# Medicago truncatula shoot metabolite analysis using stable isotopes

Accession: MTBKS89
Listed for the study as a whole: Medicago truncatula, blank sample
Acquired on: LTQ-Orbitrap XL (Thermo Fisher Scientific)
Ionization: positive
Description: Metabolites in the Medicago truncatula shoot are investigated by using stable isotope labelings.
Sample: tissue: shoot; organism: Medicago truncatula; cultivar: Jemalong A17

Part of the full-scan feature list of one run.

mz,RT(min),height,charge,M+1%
167.107,18.02,1.8e5,-,-
426.170,18.02,1.7e5,1,25
420.259,18.02,1.5e5,2,40
347.171,18.02,1.2e5,-,-
135.102,18.05,2.4e5,-,-
557.225,18.05,1.3e5,1,26
406.135,18.08,7.4e5,1,15
554.218,18.08,2.5e5,1,23
411.091,18.08,2.0e5,1,17
450.198,18.08,1.8e5,1,18
430.139,18.08,1.7e5,-,-
336.108,18.11,2.0e5,1,16
613.177,18.11,1.9e5,1,27
375.117,18.11,1.7e5,-,-
428.177,18.11,1.7e5,-,-
349.186,18.11,1.5e5,1,18
402.187,18.11,1.3e5,2,32
264.108,18.14,2.5e5,1,12
335.124,18.14,1.6e5,-,-
328.234,18.17,3.9e5,1,13
281.114,18.17,3.1e5,1,15
300.202,18.17,1.7e5,-,-
406.171,18.20,5.1e5,1,19
394.135,18.20,1.4e5,-,-
369.166,18.23,6.1e5,-,-
391.148,18.23,1.2e5,-,-
424.255,18.27,4.7e5,1,20
204.087,18.27,2.8e5,-,-
340.161,18.27,2.8e5,1,15
356.156,18.27,2.3e5,1,10
209.154,18.27,2.0e5,-,-
503.261,18.27,1.9e5,1,26
321.119,18.27,1.7e5,-,-
429.212,18.27,1.6e5,-,-
539.967,18.27,1.5e5,3,84
405.227,18.27,1.4e5,2,39
329.124,18.27,1.3e5,-,-
426.234,18.27,1.3e5,-,-
167.071,18.27,1.2e5,-,-
375.093,18.31,5.7e5,1,16
